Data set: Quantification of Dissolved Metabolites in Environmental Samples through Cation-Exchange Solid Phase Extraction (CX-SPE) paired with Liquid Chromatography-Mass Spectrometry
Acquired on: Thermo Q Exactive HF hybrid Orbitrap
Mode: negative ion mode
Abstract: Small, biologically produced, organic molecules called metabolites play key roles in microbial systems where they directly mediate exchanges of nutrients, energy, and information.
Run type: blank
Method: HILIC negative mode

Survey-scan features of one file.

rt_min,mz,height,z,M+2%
3.26,160.062,1.2e5,-,-
3.26,135.055,1.0e5,-,-
3.26,148.062,1.0e5,-,-
3.26,191.093,8.9e4,-,-
3.26,98.035,8.6e4,-,-
3.26,212.018,8.1e4,-,-
3.26,142.040,7.7e4,-,-
3.26,135.030,7.7e4,-,-
3.26,76.987,7.5e4,-,-
3.26,199.073,6.2e4,-,-
3.26,146.046,5.6e4,-,-
3.26,227.105,5.5e4,-,-
3.26,165.040,5.2e4,-,-
3.26,197.083,5.1e4,-,-
3.26,125.071,4.6e4,-,-
3.26,158.035,4.4e4,-,-
3.26,172.070,4.2e4,-,-
3.26,215.068,4.1e4,-,-
3.26,160.087,3.9e4,-,-
3.26,182.047,3.8e4,-,-
3.26,126.030,3.7e4,-,-
3.29,137.046,6.0e4,-,-
3.29,227.208,5.5e4,-,-
3.29,229.084,5.2e4,-,-
3.29,252.100,4.8e4,-,-
3.29,136.039,4.8e4,-,-
3.29,139.022,4.7e4,-,-
3.31,94.996,4.2e4,-,-
3.32,148.952,1.9e5,-,-
3.32,167.053,1.2e5,-,-
3.32,204.089,8.2e4,-,-
3.32,148.070,7.7e4,-,-
3.32,243.100,5.9e4,-,-
3.32,218.105,5.3e4,-,-
3.32,159.030,5.1e4,-,-
3.32,292.192,3.7e4,-,-
3.32,240.089,3.6e4,-,-
3.34,122.035,2.6e5,-,-
3.34,94.029,2.5e5,-,-
3.34,65.997,2.5e5,-,-
3.34,138.066,2.3e5,-,-
3.34,107.024,2.3e5,-,-
3.34,146.071,2.2e5,-,-
3.34,198.078,1.9e5,-,-
3.34,135.067,1.7e5,-,-
3.34,161.083,1.3e5,-,-
3.34,117.045,6.3e4,-,-
3.34,150.030,5.4e4,-,-
3.34,76.003,5.2e4,-,-
3.34,155.946,3.9e4,-,-
3.34,78.973,3.6e4,-,-
3.35,215.010,4.6e4,-,-
3.35,83.043,3.7e4,-,-
3.37,61.027,7.1e4,-,-
3.38,180.077,3.8e4,-,-
3.38,134.054,3.5e4,-,-
3.40,108.019,2.0e5,-,-
3.40,214.018,8.5e4,-,-
3.40,108.039,7.4e4,-,-
3.40,120.019,6.6e4,-,-
3.40,146.054,5.4e4,-,-
3.40,137.071,4.2e4,-,-
3.42,141.000,1.5e5,-,-
3.42,248.054,1.2e5,-,-
3.42,212.017,7.1e4,-,-
3.42,84.044,5.2e4,-,-
3.42,419.187,4.9e4,-,-
3.42,166.014,4.5e4,-,-
3.42,111.044,3.8e4,-,-
3.43,160.991,1.1e5,-,-
3.43,229.145,5.4e4,-,-
3.43,181.991,3.9e4,-,-
3.45,269.249,3.6e4,-,-
3.46,90.009,2.2e5,-,-
3.46,127.039,1.5e5,-,-
3.46,138.986,7.5e4,-,-
3.46,151.039,4.4e4,-,-
3.46,285.271,4.1e4,-,-
3.46,247.061,3.5e4,-,-
3.48,214.080,2.5e5,1,-
3.48,261.114,4.5e4,-,-
3.48,61.010,4.0e4,-,-
3.48,392.997,3.6e4,-,-
3.49,183.992,4.8e4,-,-
3.51,83.049,6.7e4,-,-
3.51,93.028,4.3e4,-,-
3.52,157.011,4.4e4,-,-
3.54,61.003,7.7e4,-,-
3.54,221.154,5.2e4,-,-
3.54,269.103,4.4e4,-,-
3.56,145.040,1.4e5,-,-
3.59,163.006,5.7e4,-,-
3.59,265.157,4.6e4,-,-
3.59,243.088,3.7e4,-,-
3.60,61.027,6.2e4,-,-
3.60,100.960,5.0e4,-,-
3.63,119.061,1.5e5,-,-
3.63,141.074,7.3e4,-,-
3.63,116.959,4.2e4,-,-
3.63,187.018,3.8e4,-,-
3.66,94.997,4.2e4,-,-
3.68,196.065,1.1e5,-,-
3.68,61.027,6.6e4,-,-
3.68,154.014,4.7e4,-,-
3.68,172.070,4.4e4,-,-
3.68,125.071,3.7e4,-,-
3.70,194.906,1.3e5,-,-
3.70,87.019,5.3e4,-,-
3.70,205.050,3.7e4,-,-
3.71,214.081,1.9e5,-,-
3.71,189.981,4.1e4,-,-
3.71,202.026,3.6e4,-,-
3.73,127.075,8.1e4,-,-
3.74,79.956,2.1e5,-,-
3.74,225.981,1.8e5,-,-
3.74,155.071,8.5e4,-,-
3.74,242.013,5.8e4,-,-
3.74,185.154,4.6e4,-,-
3.74,239.093,3.9e4,-,-
3.76,122.035,2.3e5,-,-
3.76,123.067,1.5e5,-,-
3.76,103.039,9.1e4,-,-
3.76,94.962,4.7e4,-,-
3.76,139.014,4.7e4,-,-
3.77,66.009,2.2e5,-,-
3.77,76.987,6.4e4,-,-
3.77,108.995,4.2e4,-,-
3.77,94.004,3.8e4,-,-
3.79,167.053,1.4e5,-,-
3.79,155.988,1.4e5,-,-
3.81,255.100,3.7e4,-,-
3.82,146.046,4.5e4,-,-
3.82,182.047,4.3e4,-,-
3.84,155.946,5.0e4,-,-
3.84,93.972,3.7e4,-,-
3.85,286.912,9.7e4,-,-
3.85,166.957,7.6e4,-,-
3.85,258.922,6.0e4,-,-
3.85,288.910,3.7e4,-,-
3.85,153.030,3.6e4,-,-
3.87,194.076,1.3e5,-,-
3.87,61.027,6.2e4,-,-
3.88,164.035,7.6e4,-,-
3.88,76.987,7.2e4,-,-
3.88,152.034,4.3e4,-,-
3.88,68.024,4.2e4,-,-
3.90,110.975,2.2e5,-,-
3.90,61.002,1.9e5,-,-
3.90,134.059,6.6e4,-,-
3.90,242.104,4.6e4,-,-
3.92,122.035,2.1e5,-,-
3.92,94.029,2.0e5,-,-
3.92,200.002,8.3e4,-,-
3.92,113.023,6.0e4,-,-
3.92,228.070,4.7e4,-,-
3.92,82.960,4.7e4,-,-
3.92,164.065,4.3e4,-,-
3.92,192.089,3.9e4,-,-
3.93,209.999,1.5e5,-,-
3.93,108.019,1.3e5,-,-
3.93,179.057,6.9e4,-,-
3.93,146.054,6.8e4,-,-
3.93,212.133,5.8e4,-,-
3.93,211.074,5.7e4,-,-
3.93,183.004,4.6e4,-,-
3.96,142.040,8.6e4,-,-
3.96,199.098,5.6e4,-,-
3.96,147.030,5.0e4,-,-
3.96,225.077,4.8e4,-,-
3.96,197.083,4.5e4,-,-
3.96,264.101,4.3e4,-,-
3.96,241.085,3.9e4,-,-
3.98,90.009,2.4e5,-,-
3.98,89.013,1.5e5,-,-
3.98,156.056,9.4e4,-,-
3.98,218.105,5.8e4,-,-
3.98,226.010,5.1e4,-,-
3.98,137.071,3.8e4,-,-
3.98,158.035,3.6e4,-,-
3.98,129.018,3.5e4,-,-
3.99,255.100,7.3e4,-,-
3.99,100.003,5.4e4,-,-
3.99,218.068,4.0e4,-,-
4.01,141.000,1.3e5,-,-
4.01,212.017,6.5e4,-,-
4.01,185.154,3.8e4,-,-
4.02,208.934,2.4e5,-,-
4.02,116.029,1.2e5,-,-
4.02,61.017,1.0e5,-,-
4.02,82.953,9.6e4,-,-
4.02,288.910,4.9e4,-,-
4.02,277.145,4.4e4,-,-
4.02,207.050,4.0e4,-,-
4.02,379.138,3.9e4,-,-
4.02,346.872,3.5e4,-,-
4.04,215.093,4.3e4,-,-
4.06,123.067,1.9e5,-,-
4.06,116.024,1.4e5,-,-
4.06,199.073,7.4e4,-,-
4.06,61.036,6.8e4,-,-
